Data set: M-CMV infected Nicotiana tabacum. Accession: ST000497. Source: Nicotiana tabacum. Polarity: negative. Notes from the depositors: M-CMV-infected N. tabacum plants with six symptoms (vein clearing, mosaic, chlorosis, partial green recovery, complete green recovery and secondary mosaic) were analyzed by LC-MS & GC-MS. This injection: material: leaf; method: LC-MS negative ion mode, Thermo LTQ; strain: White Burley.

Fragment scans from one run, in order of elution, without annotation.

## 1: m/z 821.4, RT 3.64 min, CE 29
strong (>30%): 517.3 698.3 789.3
medium (5-30%): 686.4 790.3 803.4
weak (<5%): 518.4 685.6

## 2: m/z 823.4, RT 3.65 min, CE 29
strong (>30%): 698.3 699.3 789.3
medium (5-30%): 517.4 790.4 803.4
weak (<5%): 791.3

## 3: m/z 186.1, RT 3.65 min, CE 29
strong (>30%): 123.9 146.8 147.9 166.9 167.9
medium (5-30%): 90.8 91.7 92.8 115.9 116.9 121.8 122.8 124.8 135.0 140.8 145.8 148.9 165.9

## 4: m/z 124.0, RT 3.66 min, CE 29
strong (>30%): 61.6 79.8 123.9
medium (5-30%): 59.8 79.1 90.8 91.9 103.9 104.7
weak (<5%): 105.8

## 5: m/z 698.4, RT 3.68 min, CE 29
strong (>30%): 666.3 667.3

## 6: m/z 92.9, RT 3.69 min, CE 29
strong (>30%): 92.8
weak (<5%): 60.0 89.0

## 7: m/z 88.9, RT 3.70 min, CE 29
strong (>30%): 88.8
weak (<5%): 58.9 74.9

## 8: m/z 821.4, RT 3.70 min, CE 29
strong (>30%): 698.3 803.4
medium (5-30%): 699.3 804.5
weak (<5%): 666.3 771.4

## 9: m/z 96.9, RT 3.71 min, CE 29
strong (>30%): 96.6
weak (<5%): 52.6

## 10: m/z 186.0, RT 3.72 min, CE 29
strong (>30%): 123.9 147.1 148.0 167.0 168.0
medium (5-30%): 90.7 91.9 92.9 115.8 116.9 122.9 125.0 134.8 141.0 146.0 149.0 154.9 166.0

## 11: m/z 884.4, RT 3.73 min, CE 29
strong (>30%): 501.3 852.3 853.4
medium (5-30%): 502.4 672.4
weak (<5%): 673.4 784.4

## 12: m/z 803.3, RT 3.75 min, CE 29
strong (>30%): 771.3 772.4
medium (5-30%): 727.4

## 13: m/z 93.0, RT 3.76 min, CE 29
strong (>30%): 92.8
weak (<5%): 61.9 71.0

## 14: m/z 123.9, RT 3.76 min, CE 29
strong (>30%): 61.7 79.5 123.8
medium (5-30%): 91.8 103.8 104.9
weak (<5%): 59.8 78.4 105.8

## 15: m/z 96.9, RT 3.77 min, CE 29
strong (>30%): 96.7
weak (<5%): 52.8

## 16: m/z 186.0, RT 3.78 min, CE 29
strong (>30%): 123.9 147.0 148.0 165.9 167.0 168.1
medium (5-30%): 90.9 91.8 92.9 115.8 121.8 122.8 124.9 135.9 140.9 146.0 149.0 154.9

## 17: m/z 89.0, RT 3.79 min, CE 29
strong (>30%): 88.7
medium (5-30%): 87.9

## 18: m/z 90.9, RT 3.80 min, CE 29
strong (>30%): 90.8
weak (<5%): 58.9 75.1 77.1

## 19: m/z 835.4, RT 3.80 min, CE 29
strong (>30%): 803.4
medium (5-30%): 771.5 772.5 804.4

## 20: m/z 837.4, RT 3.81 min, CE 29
strong (>30%): 803.4 804.4
medium (5-30%): 771.6 772.5 805.4

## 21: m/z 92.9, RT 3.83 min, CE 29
strong (>30%): 92.8
weak (<5%): 61.9

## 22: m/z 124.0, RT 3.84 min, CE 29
strong (>30%): 61.8 79.7 123.9
medium (5-30%): 59.9 61.0 79.0 90.9 103.7 104.9 105.8
weak (<5%): 91.9

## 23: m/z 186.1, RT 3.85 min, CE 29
strong (>30%): 123.9 124.9 146.9 148.0 165.9 167.0 168.0
medium (5-30%): 90.9 91.8 92.9 115.9 116.8 121.8 122.7 135.7 140.8 146.0 148.9

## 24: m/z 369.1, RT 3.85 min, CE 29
strong (>30%): 179.0
medium (5-30%): 112.7 118.8 143.0 161.0 285.1
weak (<5%): 130.9

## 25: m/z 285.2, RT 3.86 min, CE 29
strong (>30%): 124.8 267.1
medium (5-30%): 126.0 137.0 195.0 197.0 268.1
weak (<5%): 249.1

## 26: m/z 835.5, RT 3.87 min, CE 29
strong (>30%): 771.4 803.4 804.4
medium (5-30%): 712.4 772.4
weak (<5%): 727.5

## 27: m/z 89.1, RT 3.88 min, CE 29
strong (>30%): 88.8
weak (<5%): 74.9

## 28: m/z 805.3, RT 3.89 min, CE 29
strong (>30%): 773.5 774.4
medium (5-30%): 682.2 729.3
weak (<5%): 730.4

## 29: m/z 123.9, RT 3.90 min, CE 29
strong (>30%): 61.7 79.7
medium (5-30%): 59.6 79.0 104.9 123.8
weak (<5%): 103.9

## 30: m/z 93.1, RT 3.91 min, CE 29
strong (>30%): 92.8
weak (<5%): 91.8

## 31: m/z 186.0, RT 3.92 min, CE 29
strong (>30%): 123.7 147.0 148.0 165.7 167.0 168.0
medium (5-30%): 89.8 90.7 91.8 92.9 115.9 116.9 121.9 122.9 124.9 140.9 145.9 148.9

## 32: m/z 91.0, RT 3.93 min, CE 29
strong (>30%): 90.8
weak (<5%): 73.1

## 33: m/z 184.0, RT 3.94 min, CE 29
strong (>30%): 88.8 138.8 139.9 164.9 165.9
medium (5-30%): 89.9 90.8 91.8 115.9 119.9 120.9 122.7 131.8 144.8 145.9 146.9 155.0 170.9

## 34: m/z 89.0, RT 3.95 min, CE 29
strong (>30%): 88.8
weak (<5%): 74.9 76.0

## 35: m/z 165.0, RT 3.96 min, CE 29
strong (>30%): 136.9 146.9 148.8 164.8
medium (5-30%): 73.8 74.8 92.8 100.8 101.9 102.9 117.9 119.0 120.9 133.0 133.9 136.0 147.9 149.9

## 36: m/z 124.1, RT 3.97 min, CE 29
strong (>30%): 61.8 79.6 123.8
medium (5-30%): 59.7 91.9 92.8 103.9 104.9

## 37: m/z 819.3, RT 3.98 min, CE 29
strong (>30%): 517.2
medium (5-30%): 301.1 518.2 696.3 697.4 775.4 787.4
weak (<5%): 257.1 337.2 788.5

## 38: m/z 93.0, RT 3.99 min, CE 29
strong (>30%): 92.8
medium (5-30%): 91.9

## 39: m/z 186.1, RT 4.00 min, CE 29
strong (>30%): 146.9 165.8 166.8 168.0
medium (5-30%): 89.9 90.8 91.7 92.9 116.0 121.9 122.9 123.9 124.9 134.9 141.0 147.8 149.0 154.9

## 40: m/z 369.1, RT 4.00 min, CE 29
strong (>30%): 179.0
medium (5-30%): 110.9 112.8 118.9 130.8 143.0 161.0 351.3
weak (<5%): 125.0 307.3

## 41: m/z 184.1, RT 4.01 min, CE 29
strong (>30%): 88.7 120.8 138.9 145.8 146.9 164.9 166.0
medium (5-30%): 90.8 92.7 119.8 123.0 123.9 133.0 140.0 144.8 153.0 153.9 170.8

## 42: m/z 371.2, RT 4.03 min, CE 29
strong (>30%): 160.9
medium (5-30%): 112.8 142.9 158.9 209.2

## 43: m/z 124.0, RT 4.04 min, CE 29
strong (>30%): 61.7 79.6 123.8
medium (5-30%): 59.7 104.0 104.9

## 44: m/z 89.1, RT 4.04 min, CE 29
strong (>30%): 88.8
medium (5-30%): 87.9

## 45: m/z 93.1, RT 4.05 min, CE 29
strong (>30%): 92.7
weak (<5%): 62.1

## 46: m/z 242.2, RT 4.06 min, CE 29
strong (>30%): 181.0 225.1
medium (5-30%): 182.1 226.1

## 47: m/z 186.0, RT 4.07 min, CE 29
strong (>30%): 90.9 123.9 146.9 148.0 166.0 166.9 167.9
medium (5-30%): 91.8 92.9 115.9 116.8 121.9 122.9 124.9 141.0 146.0 148.9 165.2

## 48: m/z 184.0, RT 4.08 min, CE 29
strong (>30%): 88.8 138.9 146.0 164.8 165.8
medium (5-30%): 90.8 91.9 115.9 121.0 122.2 123.9 132.0 132.9 140.1 140.9 144.9 146.9 155.0

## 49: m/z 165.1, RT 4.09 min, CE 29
strong (>30%): 73.9 120.8 132.9 136.9 146.9 148.8 164.8
medium (5-30%): 74.8 86.9 92.9 99.8 100.9 101.8 102.9 117.9 131.9 134.0 136.0

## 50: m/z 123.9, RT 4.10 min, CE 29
strong (>30%): 61.7 79.7 123.8
medium (5-30%): 79.0 103.9 104.9
weak (<5%): 59.8 92.0

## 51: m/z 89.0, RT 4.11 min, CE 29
strong (>30%): 88.8
weak (<5%): 74.9

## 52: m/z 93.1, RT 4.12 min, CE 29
strong (>30%): 92.8
weak (<5%): 91.8

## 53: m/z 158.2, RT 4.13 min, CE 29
strong (>30%): 158.1
medium (5-30%): 157.1

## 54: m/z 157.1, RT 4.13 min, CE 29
strong (>30%): 113.0
medium (5-30%): 81.0 96.1 139.0 143.0

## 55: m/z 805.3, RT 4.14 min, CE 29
strong (>30%): 773.3
medium (5-30%): 774.4

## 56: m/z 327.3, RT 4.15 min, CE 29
strong (>30%): 211.1 229.0 291.2
medium (5-30%): 171.1 209.1 221.1 230.1 239.1 247.2 292.1 309.1
weak (<5%): 212.2 273.2

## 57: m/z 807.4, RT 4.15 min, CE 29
strong (>30%): 773.5 774.4
medium (5-30%): 775.4

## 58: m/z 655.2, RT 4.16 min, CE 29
strong (>30%): 327.2

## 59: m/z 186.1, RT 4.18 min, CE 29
strong (>30%): 123.9 147.0 147.9 166.0 167.0 168.0
medium (5-30%): 90.8 91.9 92.9 115.9 117.0 121.9 123.0 124.9 140.8 145.9 148.9 153.9

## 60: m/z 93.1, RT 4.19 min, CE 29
strong (>30%): 92.7
weak (<5%): 60.9

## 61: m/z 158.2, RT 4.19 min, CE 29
strong (>30%): 158.0
medium (5-30%): 157.0

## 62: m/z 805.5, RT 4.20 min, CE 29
strong (>30%): 772.3 773.3 774.4
medium (5-30%): 682.2 728.7 729.5
weak (<5%): 650.5 730.4 760.4

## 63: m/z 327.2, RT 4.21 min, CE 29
strong (>30%): 171.0 291.1
medium (5-30%): 172.0 201.1 210.9 221.2 229.1 239.1 292.3 309.2
weak (<5%): 310.3

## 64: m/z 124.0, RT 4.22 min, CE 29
strong (>30%): 61.9 79.6 123.7
medium (5-30%): 59.8 61.2 90.8 91.8 104.1 104.9

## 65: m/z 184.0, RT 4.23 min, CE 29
strong (>30%): 88.8 120.9 139.1 140.0 145.9 146.7 164.9 165.8
medium (5-30%): 89.9 110.8 122.9 123.9 131.9 132.9 134.0 141.0 144.8 170.9

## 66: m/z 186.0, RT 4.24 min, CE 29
strong (>30%): 123.9 147.0 148.0 166.0 167.0 168.0
medium (5-30%): 89.9 90.8 91.9 92.8 115.7 116.9 121.9 122.9 124.8 140.9 146.0 149.0

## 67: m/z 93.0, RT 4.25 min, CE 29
strong (>30%): 92.7
weak (<5%): 73.9

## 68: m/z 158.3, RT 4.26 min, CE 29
strong (>30%): 158.1
medium (5-30%): 157.1

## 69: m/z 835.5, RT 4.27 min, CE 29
strong (>30%): 803.5 804.4
medium (5-30%): 712.4 771.4 772.4 802.6

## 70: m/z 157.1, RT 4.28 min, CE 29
strong (>30%): 157.0
weak (<5%): 112.0 113.0 138.0 139.0

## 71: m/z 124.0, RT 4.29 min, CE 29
strong (>30%): 61.7 79.8 123.9
medium (5-30%): 79.1 90.7 92.7 103.9 104.9
weak (<5%): 105.9

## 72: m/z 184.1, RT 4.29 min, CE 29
strong (>30%): 88.7 139.0 140.8 145.8 147.0 164.8 165.9
medium (5-30%): 89.8 90.8 91.7 115.0 120.9 123.8 132.9 139.9 144.9 154.0 154.9

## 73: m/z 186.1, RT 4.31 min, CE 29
strong (>30%): 123.9 146.9 147.9 165.8 167.0 168.0
medium (5-30%): 90.8 91.8 92.8 116.0 121.8 122.9 124.8 135.0 140.9 145.9 149.0 154.9

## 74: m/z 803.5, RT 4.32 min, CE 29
strong (>30%): 771.3 772.3
medium (5-30%): 727.4
